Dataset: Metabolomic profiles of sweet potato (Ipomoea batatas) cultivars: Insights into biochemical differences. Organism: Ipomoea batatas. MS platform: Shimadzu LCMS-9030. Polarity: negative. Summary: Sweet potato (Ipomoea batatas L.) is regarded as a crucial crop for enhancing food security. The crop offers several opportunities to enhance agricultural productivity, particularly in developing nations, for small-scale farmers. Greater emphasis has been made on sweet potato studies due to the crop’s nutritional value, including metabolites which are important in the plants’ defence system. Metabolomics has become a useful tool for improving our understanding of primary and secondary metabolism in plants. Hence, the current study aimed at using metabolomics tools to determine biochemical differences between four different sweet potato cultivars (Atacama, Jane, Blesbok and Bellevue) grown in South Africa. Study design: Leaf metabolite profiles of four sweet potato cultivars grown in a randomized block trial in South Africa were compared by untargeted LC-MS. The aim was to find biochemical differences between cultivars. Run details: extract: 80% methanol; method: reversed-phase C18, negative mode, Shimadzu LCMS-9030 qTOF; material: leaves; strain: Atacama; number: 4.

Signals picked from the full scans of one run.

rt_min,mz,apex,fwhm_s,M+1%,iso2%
3.81,903.2372,3.0e3,5,54,-
3.81,516.5561,3.0e3,9,65,-
3.81,517.7309,2.4e3,6,44,24
3.81,558.0652,1.8e3,4,-,-
3.81,984.2918,1.3e3,7,80,-
3.81,516.7443,3.6e3,8,-,-
3.81,512.8513,1.3e3,3,-,-
3.81,512.4573,1.1e3,1,-,-
3.82,515.8607,4.1e3,9,-,-
3.82,516.7737,4.0e3,9,-,-
3.82,515.9946,3.6e3,5,-,-
3.82,516.3139,2.8e3,5,14,-
3.82,513.2020,2.6e3,13,-,-
3.82,515.4628,1.5e3,4,-,-
3.82,639.1576,1.4e3,8,-,-
3.82,395.1501,4.1e3,5,-,-
3.82,515.8352,3.9e3,9,51,-
3.82,135.0449,3.8e3,8,-,-
3.82,516.2874,3.2e3,6,-,-
3.82,517.0917,2.3e3,10,-,-
3.82,442.1271,2.2e3,6,-,-
3.82,517.6736,2.0e3,9,63,-
3.82,512.1401,1.6e3,1,-,-
3.82,517.2681,1.4e3,10,54,-
3.82,517.7847,1.3e3,5,-,-
3.82,517.4824,1.3e3,9,-,-
3.82,451.0893,1.2e3,5,-,-
3.82,516.5029,3.1e3,9,-,-
3.82,516.9036,1.5e3,6,-,-
3.83,543.0461,3.7e3,9,26,-
3.83,820.2218,1.2e3,5,-,-
3.83,883.1428,1.1e3,4,-,-
3.83,513.8103,1.0e3,2,-,-
3.83,355.0942,2.1e3,6,-,-
3.83,516.9863,1.6e3,9,-,-
3.83,514.2075,1.5e3,5,-,-
3.83,516.9566,1.6e3,3,70,-
3.83,517.6224,1.5e3,10,-,-
3.83,514.9360,1.4e3,2,-,-
3.84,599.1455,3.5e3,4,35,-
